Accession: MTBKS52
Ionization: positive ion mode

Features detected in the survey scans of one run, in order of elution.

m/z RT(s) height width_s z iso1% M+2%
540.530 891 2.9e1 6 - - -
621.618 891 2.1e1 12 - - -
223.989 891 5.0e1 3 - - -
536.512 891 4.8e1 7 - - -
311.261 891 3.0e1 12 - - -
154.967 891 1.3e1 5 - - -
583.601 891 1.2e1 4 - - -
482.461 892 4.1e1 3 - - -
588.543 892 2.9e1 7 - - -
650.645 892 2.8e1 7 - - -
577.561 892 2.4e1 3 - - -
616.590 892 2.2e1 3 - - -
595.601 892 2.5e1 4 - - -
537.531 892 2.2e1 3 - - -
454.435 892 2.1e1 5 - - -
647.622 892 1.7e1 6 - - -
456.449 892 1.5e1 3 - - -
465.258 893 6.9e1 7 - - -
538.529 893 4.5e1 8 - - -
518.462 893 4.2e1 5 - - -
632.605 893 2.9e1 13 - - -
691.664 893 1.6e1 5 - - -
355.280 893 1.3e1 5 - - -
524.516 893 5.3e1 13 - - -
520.493 893 5.2e1 8 - - -
562.533 893 4.4e1 9 - - -
554.567 893 3.9e1 6 - - -
582.590 893 3.6e1 14 - - -
518.476 893 3.5e1 7 - - -
581.581 893 2.2e1 5 - - -
665.678 893 1.3e1 4 - - -
487.350 893 1.2e1 4 - - -
141.983 894 6.6e1 7 - - -
622.629 894 3.9e1 6 - - -
526.538 894 3.6e1 6 - - -
547.507 894 2.3e1 6 - - -
241.890 894 2.2e1 4 - - -
674.660 894 1.6e1 5 - - -
612.532 894 1.6e1 2 - - -
626.561 894 1.2e1 4 - - -
646.622 895 3.2e1 5 - - -
495.474 895 2.5e1 10 - - -
490.436 895 2.5e1 10 - - -
470.478 895 2.3e1 9 - - -
113.964 895 1.2e1 6 - - -
455.444 895 1.2e1 7 - - -
506.470 895 5.2e1 13 - - -
544.479 895 3.0e1 4 - - -
688.664 895 2.1e1 12 - - -
286.907 895 1.6e1 4 - - -
243.887 896 7.4e1 8 - - -
145.959 896 4.1e1 6 - - -
560.512 896 3.7e1 9 - - -
574.539 896 3.3e1 6 - - -
142.993 896 2.7e1 7 - - -
525.514 896 2.1e1 4 - - -
663.667 896 1.7e1 7 - - -
469.455 896 1.3e1 3 - - -
665.678 896 1.3e1 4 - - -
550.533 896 5.0e1 3 - - -
620.614 896 3.9e1 8 - - -
651.652 896 2.0e1 4 - - -
101.009 896 2.0e1 6 - - -
657.611 896 1.6e1 5 - - -
539.196 897 3.5e1 6 - - -
596.606 897 3.1e1 2 - - -
138.976 897 2.9e1 12 - - -
603.562 897 1.7e1 7 - - -
552.546 897 4.9e1 7 - - -
546.509 897 4.3e1 3 - - -
600.545 897 2.8e1 5 - - -
311.258 897 2.6e1 7 - - -
593.571 897 2.5e1 7 - - -
544.487 897 2.5e1 6 - - -
443.327 897 1.6e1 6 - - -
223.989 898 6.5e1 5 1 23 -
534.503 898 6.3e1 12 - - -
508.487 898 5.9e1 12 - - -
580.580 898 5.4e1 6 - - -
608.611 898 4.9e1 6 - - -
540.548 898 3.7e1 4 - - -
648.647 898 3.6e1 5 - - -
588.560 898 2.7e1 4 - - -
541.202 898 1.6e1 4 - - -
685.629 898 1.3e1 4 - - -
632.612 899 4.4e1 8 - - -
507.260 899 3.8e1 4 - - -
506.259 899 3.4e1 7 - - -
572.523 899 2.6e1 7 - - -
586.523 899 2.1e1 5 - - -
625.634 899 2.1e1 3 - - -
590.557 899 4.6e1 5 - - -
610.617 899 3.7e1 6 - - -
558.513 899 3.3e1 5 - - -
454.440 899 2.5e1 9 - - -
567.562 899 2.1e1 7 - - -
456.456 899 1.7e1 6 - - -
514.528 899 1.7e1 4 - - -
554.558 900 4.8e1 3 - - -
688.672 900 2.1e1 3 - - -
500.526 900 1.9e1 4 - - -
136.025 900 1.5e1 3 - - -
616.583 900 4.3e1 5 - - -
650.662 900 3.5e1 5 - - -
100.956 900 1.8e1 6 - - -
665.667 900 1.8e1 5 - - -
673.632 900 1.4e1 6 - - -
538.537 901 6.1e1 5 - - -
518.467 901 4.3e1 8 - - -
498.511 901 3.9e1 2 - - -
284.911 901 3.0e1 7 - - -
490.449 901 2.3e1 2 - - -
533.490 901 2.2e1 4 - - -
100.960 901 2.0e1 4 - - -
115.966 901 5.4e1 8 - - -
523.501 901 3.3e1 8 - - -
633.585 901 1.6e1 5 - - -
223.991 902 6.0e1 16 - - -
186.979 902 5.9e1 3 - - -
602.571 902 4.6e1 18 - - -
636.631 902 4.1e1 4 - - -
605.583 902 2.8e1 4 - - -
644.601 902 2.7e1 5 - - -
464.423 902 2.1e1 3 - - -
635.630 902 2.1e1 7 - - -
698.648 902 1.4e1 9 - - -
552.546 902 5.2e1 5 - - -
560.525 902 5.0e1 9 - - -
504.456 902 3.3e1 14 - - -
541.197 902 2.2e1 5 - - -
156.988 902 1.9e1 3 - - -
548.521 903 6.0e1 9 - - -
506.477 903 5.2e1 14 - - -
551.538 903 3.2e1 12 - - -
539.545 903 2.7e1 4 - - -
113.963 903 1.9e1 4 - - -
465.262 903 5.4e1 12 - - -
618.600 903 4.8e1 8 1 40 -
101.012 903 3.9e1 14 - - -
110.019 903 3.1e1 11 - - -
637.643 903 2.3e1 4 - - -
456.450 903 2.2e1 5 - - -
313.912 903 2.1e1 4 - - -
559.502 903 1.9e1 5 - - -
513.522 903 1.9e1 9 - - -
559.383 903 1.8e1 3 - - -
588.548 904 4.4e1 5 - - -
101.008 904 2.7e1 8 - - -
313.274 904 2.2e1 3 - - -
680.710 904 1.9e1 3 - - -
483.483 904 1.6e1 4 - - -
112.968 904 1.2e1 5 - - -
522.505 904 7.1e1 13 - - -
510.503 904 7.0e1 11 - - -
480.462 904 4.2e1 10 - - -
596.608 904 3.6e1 6 - - -
674.672 904 2.8e1 8 - - -
490.446 904 2.2e1 6 - - -
617.585 904 1.8e1 6 - - -
101.510 905 3.7e1 7 - - -
595.593 905 3.1e1 3 - - -
581.584 905 3.0e1 10 - - -
561.512 905 2.8e1 5 - - -
716.687 905 2.0e1 3 - - -
147.939 905 1.5e1 6 - - -
691.691 905 1.1e1 4 - - -
165.992 905 5.2e1 27 - - -
537.525 905 3.4e1 9 - - -
556.581 905 2.3e1 6 - - -
125.974 905 1.5e1 8 - - -
552.555 906 6.1e1 6 - - -
634.627 906 4.4e1 5 - - -
636.651 906 4.3e1 6 - - -
662.665 906 3.5e1 12 - - -
284.914 906 2.8e1 6 - - -
117.958 906 2.0e1 5 - - -
185.990 906 1.4e1 5 - - -
510.497 906 6.4e1 7 - - -
592.584 906 5.1e1 21 - - -
142.991 906 4.7e1 13 - - -
646.630 906 4.1e1 15 - - -
676.672 906 3.2e1 5 - - -
652.678 906 2.5e1 4 - - -
675.673 906 2.0e1 4 - - -
245.882 907 3.6e1 17 - - -
716.700 907 1.9e1 5 - - -
533.495 907 1.9e1 3 - - -
580.585 907 7.0e1 6 - - -
624.633 907 4.0e1 4 - - -
672.641 907 3.0e1 4 - - -
635.632 907 2.6e1 5 - - -
661.635 907 2.6e1 4 - - -
183.962 907 1.7e1 4 - - -
703.663 907 1.4e1 4 - - -
594.603 908 5.7e1 4 - - -
592.572 908 5.6e1 7 - - -
496.491 908 5.2e1 5 1 41 -
165.989 908 4.4e1 7 - - -
509.486 908 2.7e1 7 - - -
470.469 908 2.6e1 4 - - -
113.967 908 1.9e1 3 - - -
516.447 908 1.7e1 5 - - -
517.443 908 1.4e1 6 - - -
102.509 908 1.3e1 11 - - -
507.274 908 5.6e1 6 - - -
530.479 908 2.7e1 6 - - -
504.460 908 2.5e1 6 - - -
454.446 908 2.0e1 7 - - -
462.402 908 1.2e1 6 - - -
578.569 909 6.4e1 17 - - -
498.511 909 4.9e1 6 - - -
648.645 909 4.0e1 7 - - -
572.524 909 3.7e1 8 - - -
138.979 909 3.6e1 6 - - -
539.197 909 3.4e1 13 - - -
674.648 909 2.6e1 3 - - -
633.611 909 2.6e1 6 - - -
554.426 909 2.6e1 4 - - -
490.438 909 2.5e1 7 - - -
469.462 909 1.8e1 9 - - -
657.607 909 1.7e1 5 - - -
494.814 909 1.7e1 5 - - -
730.708 909 1.4e1 5 - - -
717.702 909 1.2e1 4 - - -
145.958 909 6.9e1 23 - - -
144.984 909 5.9e1 11 - - -
512.512 909 5.7e1 12 - - -
610.639 909 4.1e1 5 - - -
579.565 909 3.1e1 6 - - -
114.016 909 2.7e1 17 - - -
688.668 909 2.6e1 5 - - -
499.507 909 1.9e1 10 - - -
112.115 909 1.4e1 3 - - -
578.201 909 1.3e1 3 - - -
482.470 910 4.8e1 14 - - -
101.508 910 4.1e1 38 - - -
662.648 910 3.4e1 3 - - -
628.582 910 3.3e1 5 - - -
690.682 910 3.1e1 5 - - -
623.634 910 2.7e1 14 - - -
158.970 910 2.1e1 5 - - -
663.660 910 2.0e1 6 - - -
113.962 910 1.9e1 6 - - -
548.517 910 7.8e1 8 - - -
186.983 910 6.5e1 12 - - -
115.967 910 6.0e1 9 - - -
506.254 910 4.2e1 3 - - -
630.592 910 4.1e1 7 - - -
480.453 910 3.9e1 11 - - -
614.560 910 3.5e1 8 - - -
644.614 910 3.5e1 3 - - -
527.240 910 3.2e1 7 - - -
631.598 910 2.7e1 5 - - -
513.534 910 2.6e1 4 - - -
591.571 910 2.5e1 4 - - -
178.987 910 1.8e1 7 - - -
546.504 911 6.6e1 16 1 39 -
620.616 911 5.2e1 12 1 53 -
616.570 911 4.2e1 10 - - -
468.460 911 4.1e1 25 - - -
639.669 911 1.9e1 3 - - -
147.946 911 1.8e1 4 - - -
466.267 911 1.6e1 9 - - -
596.599 911 5.0e1 4 - - -
602.559 911 4.5e1 5 1 52 -
664.679 911 3.6e1 7 - - -
589.551 911 2.8e1 8 - - -
100.960 911 2.1e1 3 - - -
508.493 912 6.9e1 6 - - -
624.645 912 5.2e1 10 - - -
632.614 912 4.8e1 8 - - -
646.622 912 4.0e1 6 - - -
637.644 912 2.9e1 8 - - -
661.622 912 2.1e1 7 - - -
154.967 912 1.6e1 6 - - -
574.534 912 5.9e1 17 - - -
492.461 912 3.7e1 9 - - -
617.579 912 2.3e1 9 - - -
686.651 912 2.2e1 8 - - -
101.965 912 1.9e1 5 - - -
570.479 912 1.8e1 4 - - -
576.557 913 7.1e1 5 - - -
593.585 913 3.4e1 3 - - -
600.552 913 3.1e1 11 - - -
527.541 913 2.9e1 2 - - -
691.685 913 1.5e1 5 - - -
458.478 913 1.4e1 6 - - -
447.250 913 5.2e1 10 - - -
567.574 913 4.4e1 4 - - -
518.471 913 4.1e1 11 - - -
670.629 913 2.8e1 3 - - -
651.655 913 2.8e1 9 - - -
510.388 913 2.7e1 3 - - -
452.412 913 2.3e1 4 - - -
496.484 914 6.9e1 6 - - -
223.990 914 6.7e1 18 - - -
494.465 914 5.0e1 3 - - -
558.504 914 3.7e1 19 - - -
642.606 914 3.6e1 5 - - -
676.665 914 3.5e1 6 - - -
659.631 914 2.3e1 4 - - -
677.677 914 2.2e1 9 - - -
573.519 914 2.0e1 7 - - -
529.252 914 1.9e1 4 - - -
241.892 914 1.7e1 6 - - -
526.529 914 6.2e1 11 - - -
539.536 914 3.6e1 12 - - -
577.562 914 3.4e1 4 - - -
507.480 914 2.2e1 5 - - -
483.468 914 1.9e1 5 - - -
188.983 914 1.5e1 6 - - -
560.516 915 6.3e1 24 - - -
616.590 915 4.8e1 5 - - -
586.533 915 3.8e1 7 - - -
578.568 915 7.8e1 9 - - -
510.504 915 7.6e1 10 - - -
540.551 915 5.6e1 3 - - -
593.596 915 4.3e1 4 - - -
633.621 915 3.4e1 6 - - -
700.679 915 2.4e1 10 - - -
313.911 915 1.8e1 9 - - -
486.494 915 1.6e1 5 - - -
101.071 916 6.2e1 24 - - -
512.520 916 5.9e1 4 - - -
115.966 916 5.2e1 21 - - -
563.537 916 4.5e1 12 - - -
525.521 916 4.2e1 8 - - -
527.236 916 3.8e1 4 - - -
509.494 916 3.3e1 13 - - -
533.485 916 2.5e1 9 - - -
704.698 916 2.4e1 7 - - -
464.422 916 1.9e1 7 - - -
311.262 916 1.8e1 3 - - -
472.487 916 1.6e1 8 - - -
498.502 916 4.7e1 8 - - -
616.580 916 4.5e1 8 - - -
528.532 916 3.7e1 4 - - -
647.637 916 3.5e1 9 - - -
530.471 916 2.9e1 10 - - -
605.571 916 2.9e1 5 - - -
110.019 916 2.7e1 11 - - -
481.454 916 1.8e1 7 - - -
675.646 916 1.8e1 7 - - -
143.068 916 1.4e1 8 - - -
608.609 917 6.9e1 5 - - -
427.308 917 4.4e1 4 - - -
471.334 917 3.8e1 7 - - -
688.671 917 2.9e1 4 - - -
668.620 917 2.4e1 9 - - -
490.440 917 2.1e1 4 - - -
640.687 917 1.6e1 5 - - -
124.962 917 1.3e1 6 - - -
125.977 917 1.1e1 8 - - -
610.620 917 5.5e1 10 - - -
630.607 917 3.9e1 5 - - -
589.551 917 3.0e1 3 - - -
545.487 917 2.4e1 4 - - -
464.435 917 2.2e1 7 - - -
632.620 918 5.1e1 4 - - -
142.989 918 4.7e1 2 - - -
586.545 918 4.1e1 5 - - -
549.523 918 4.1e1 24 - - -
535.506 918 3.3e1 21 - - -
579.566 918 3.3e1 7 - - -
114.015 918 3.1e1 5 - - -
185.986 918 1.8e1 8 - - -
113.519 918 1.6e1 22 - - -
465.263 918 4.6e1 6 - - -
101.012 918 3.7e1 12 - - -
678.689 918 3.5e1 6 - - -
690.693 918 2.7e1 4 - - -
730.738 918 1.3e1 4 - - -
101.073 919 6.7e1 4 - - -
602.568 919 6.4e1 9 - - -
541.556 919 3.2e1 11 - - -
570.598 919 2.4e1 4 - - -
453.792 919 2.4e1 3 - - -
692.702 919 2.2e1 5 - - -
467.409 919 1.7e1 3 - - -
167.993 919 1.7e1 4 - - -
112.116 919 1.5e1 8 - - -
607.598 919 3.9e1 16 - - -
138.977 919 3.5e1 17 - - -
559.129 919 3.1e1 4 - - -
634.631 920 6.8e1 12 - - -
100.012 920 6.4e1 42 - - -
624.629 920 5.7e1 8 - - -
593.275 920 3.5e1 4 - - -
637.634 920 3.4e1 3 - - -
688.660 920 3.3e1 4 - - -
513.521 920 2.5e1 4 - - -
582.593 920 6.0e1 10 - - -
593.589 920 4.5e1 9 - - -
484.489 920 4.4e1 3 1 42 -
677.694 920 2.5e1 4 - - -
311.258 920 1.8e1 5 - - -
454.442 920 1.6e1 6 - - -
508.484 921 7.1e1 12 - - -
537.526 921 5.1e1 12 - - -
702.683 921 3.2e1 7 - - -
